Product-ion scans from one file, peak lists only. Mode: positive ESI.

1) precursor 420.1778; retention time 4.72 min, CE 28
<mz_array>420.1774</mz_array>
<intensity_array>9999</intensity_array>

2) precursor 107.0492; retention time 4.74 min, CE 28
<mz_array>79.0544 107.0491</mz_array>
<intensity_array>770 9999</intensity_array>

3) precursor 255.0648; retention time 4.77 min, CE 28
<mz_array>123.0438 255.0646</mz_array>
<intensity_array>289 9999</intensity_array>

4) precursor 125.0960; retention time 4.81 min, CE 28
<mz_array>69.0338 84.9598 125.0959</mz_array>
<intensity_array>4433 4941 9999</intensity_array>

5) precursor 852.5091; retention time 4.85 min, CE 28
<mz_array>94.7253 852.5078</mz_array>
<intensity_array>463 9999</intensity_array>

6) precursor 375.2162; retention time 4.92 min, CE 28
<mz_array>147.0439 375.2159</mz_array>
<intensity_array>1902 9999</intensity_array>

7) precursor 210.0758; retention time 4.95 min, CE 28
<mz_array>178.0495 210.0756</mz_array>
<intensity_array>4716 9999</intensity_array>

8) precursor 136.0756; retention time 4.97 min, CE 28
<mz_array>94.0653 118.0650 136.0753</mz_array>
<intensity_array>1362 9999 6679</intensity_array>

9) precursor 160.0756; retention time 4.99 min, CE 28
<mz_array>55.9348 128.9504 132.0806 146.9613 160.0754</mz_array>
<intensity_array>992 1461 1113 1062 9999</intensity_array>

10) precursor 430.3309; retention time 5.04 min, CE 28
<mz_array>128.0704 430.3304</mz_array>
<intensity_array>1647 9999</intensity_array>

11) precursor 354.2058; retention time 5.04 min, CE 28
<mz_array>336.1948 337.1985 354.2055</mz_array>
<intensity_array>9999 2341 9267</intensity_array>

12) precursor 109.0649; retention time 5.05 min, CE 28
<mz_array>109.0648</mz_array>
<intensity_array>9999</intensity_array>

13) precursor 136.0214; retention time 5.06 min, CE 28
<mz_array>136.0213</mz_array>
<intensity_array>9999</intensity_array>

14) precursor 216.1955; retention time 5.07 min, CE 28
<mz_array>163.1476</mz_array>
<intensity_array>9999</intensity_array>

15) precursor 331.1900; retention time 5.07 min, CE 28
<mz_array>147.0438 331.1897</mz_array>
<intensity_array>1676 9999</intensity_array>

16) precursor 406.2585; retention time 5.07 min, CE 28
<mz_array>361.2004</mz_array>
<intensity_array>9999</intensity_array>

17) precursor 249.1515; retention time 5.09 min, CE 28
<mz_array>93.0367 231.1407</mz_array>
<intensity_array>3127 9999</intensity_array>

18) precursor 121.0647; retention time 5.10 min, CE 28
<mz_array>116.9661 121.0647</mz_array>
<intensity_array>9999 8505</intensity_array>

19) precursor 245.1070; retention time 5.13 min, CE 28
<mz_array>218.0959 245.1068</mz_array>
<intensity_array>914 9999</intensity_array>

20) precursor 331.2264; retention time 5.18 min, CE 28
<mz_array>267.2102 285.2200 331.2263</mz_array>
<intensity_array>3697 5181 9999</intensity_array>

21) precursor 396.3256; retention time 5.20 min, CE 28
<mz_array>395.3125 396.3252</mz_array>
<intensity_array>577 9999</intensity_array>

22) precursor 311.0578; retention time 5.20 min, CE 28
<mz_array>85.0286 105.0335 129.0005</mz_array>
<intensity_array>2286 9999 2990</intensity_array>

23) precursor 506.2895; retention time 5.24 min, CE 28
<mz_array>141.0697 488.2772 506.2889</mz_array>
<intensity_array>3073 2124 9999</intensity_array>

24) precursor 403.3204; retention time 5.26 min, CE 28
<mz_array>385.3093 403.3192</mz_array>
<intensity_array>5375 9999</intensity_array>

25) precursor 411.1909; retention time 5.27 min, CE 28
<mz_array>245.1276 287.1380 305.1487</mz_array>
<intensity_array>2605 8588 9999</intensity_array>

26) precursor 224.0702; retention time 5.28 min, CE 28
<mz_array>155.9743 165.0545 196.0749 200.9718 224.0700</mz_array>
<intensity_array>1012 1119 951 1158 9999</intensity_array>

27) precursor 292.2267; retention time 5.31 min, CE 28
<mz_array>274.2159 292.2263</mz_array>
<intensity_array>1317 9999</intensity_array>

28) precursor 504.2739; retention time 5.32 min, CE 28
<mz_array>422.2470 468.2522 486.2595 504.2731</mz_array>
<intensity_array>2912 3652 2556 9999</intensity_array>

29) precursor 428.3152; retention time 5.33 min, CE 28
<mz_array>128.0703 428.3146</mz_array>
<intensity_array>1758 9999</intensity_array>

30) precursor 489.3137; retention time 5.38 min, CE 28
<mz_array>89.0597 133.0854</mz_array>
<intensity_array>9999 5434</intensity_array>

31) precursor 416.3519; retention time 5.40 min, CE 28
<mz_array>415.3392 416.3510</mz_array>
<intensity_array>1059 9999</intensity_array>

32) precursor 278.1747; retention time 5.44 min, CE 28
<mz_array>86.0966 278.1744</mz_array>
<intensity_array>9999 8173</intensity_array>

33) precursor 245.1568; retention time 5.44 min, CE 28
<mz_array>227.1458 245.1564</mz_array>
<intensity_array>2934 9999</intensity_array>

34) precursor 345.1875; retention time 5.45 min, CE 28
<mz_array>163.0726 177.0880 207.0986</mz_array>
<intensity_array>5039 9999 5961</intensity_array>

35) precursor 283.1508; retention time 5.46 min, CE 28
<mz_array>177.0880 178.0923 207.0986</mz_array>
<intensity_array>9999 688 2754</intensity_array>

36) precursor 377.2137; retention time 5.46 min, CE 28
<mz_array>377.2276</mz_array>
<intensity_array>9999</intensity_array>

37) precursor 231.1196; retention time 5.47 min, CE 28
<mz_array>75.0263 93.0367 231.1192</mz_array>
<intensity_array>3488 9999 4323</intensity_array>

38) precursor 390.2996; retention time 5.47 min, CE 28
<mz_array>309.2569 355.2624 390.2994</mz_array>
<intensity_array>3005 4150 9999</intensity_array>

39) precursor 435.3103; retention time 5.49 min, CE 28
<mz_array>57.0339 75.0443 93.0547 132.0441 399.2874</mz_array>
<intensity_array>4228 5307 9999 4948 2881</intensity_array>

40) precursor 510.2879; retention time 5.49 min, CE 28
<mz_array>412.3199 430.3304 431.3334 510.2877</mz_array>
<intensity_array>2499 9999 2890 5092</intensity_array>

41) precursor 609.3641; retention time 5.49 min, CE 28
<mz_array>359.1954 484.2787 609.3636</mz_array>
<intensity_array>8129 6298 9999</intensity_array>

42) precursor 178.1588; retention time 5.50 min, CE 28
<mz_array>119.0492 160.0755 178.1586</mz_array>
<intensity_array>358 666 9999</intensity_array>

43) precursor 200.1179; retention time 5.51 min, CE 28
<mz_array>199.1219 200.1176</mz_array>
<intensity_array>1510 9999</intensity_array>

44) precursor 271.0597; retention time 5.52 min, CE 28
<mz_array>271.0595</mz_array>
<intensity_array>9999</intensity_array>

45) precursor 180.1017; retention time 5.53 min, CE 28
<mz_array>135.0803 163.0751 180.1016</mz_array>
<intensity_array>2605 6623 9999</intensity_array>

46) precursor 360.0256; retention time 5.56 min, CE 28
<mz_array>105.0336 178.9519</mz_array>
<intensity_array>6474 9999</intensity_array>

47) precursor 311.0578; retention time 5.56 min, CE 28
<mz_array>85.0286 105.0335 129.0002</mz_array>
<intensity_array>2328 9999 2203</intensity_array>

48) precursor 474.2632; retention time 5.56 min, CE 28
<mz_array>143.0852 438.2415 439.2437 456.2526 474.2627</mz_array>
<intensity_array>5766 6513 2125 3347 9999</intensity_array>

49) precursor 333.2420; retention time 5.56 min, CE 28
<mz_array>149.1321 333.2415</mz_array>
<intensity_array>1522 9999</intensity_array>

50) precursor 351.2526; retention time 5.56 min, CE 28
<mz_array>333.2415</mz_array>
<intensity_array>9999</intensity_array>

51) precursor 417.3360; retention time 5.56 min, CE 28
<mz_array>399.3270 417.3380</mz_array>
<intensity_array>6682 9999</intensity_array>

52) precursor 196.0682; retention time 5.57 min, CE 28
<mz_array>163.0387 164.0420</mz_array>
<intensity_array>9999 1041</intensity_array>

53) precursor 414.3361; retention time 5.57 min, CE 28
<mz_array>397.3105 414.3355</mz_array>
<intensity_array>340 9999</intensity_array>

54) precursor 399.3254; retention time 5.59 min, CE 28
<mz_array>381.3138 399.3257</mz_array>
<intensity_array>3264 9999</intensity_array>

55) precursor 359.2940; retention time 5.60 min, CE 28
<mz_array>85.0649 341.2826 359.2936</mz_array>
<intensity_array>4606 4006 9999</intensity_array>

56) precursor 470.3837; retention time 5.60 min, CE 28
<mz_array>399.3245 417.3363</mz_array>
<intensity_array>9667 9999</intensity_array>

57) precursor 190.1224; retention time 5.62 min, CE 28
<mz_array>105.0334 167.9766 190.1221</mz_array>
<intensity_array>2719 1780 9999</intensity_array>

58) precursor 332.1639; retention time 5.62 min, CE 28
<mz_array>232.1114 332.1633</mz_array>
<intensity_array>3032 9999</intensity_array>

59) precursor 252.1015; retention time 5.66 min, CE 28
<mz_array>158.0598 159.0631 252.1015</mz_array>
<intensity_array>9999 970 2442</intensity_array>

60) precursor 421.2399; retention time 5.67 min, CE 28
<mz_array>177.0880 207.0988</mz_array>
<intensity_array>9999 7880</intensity_array>
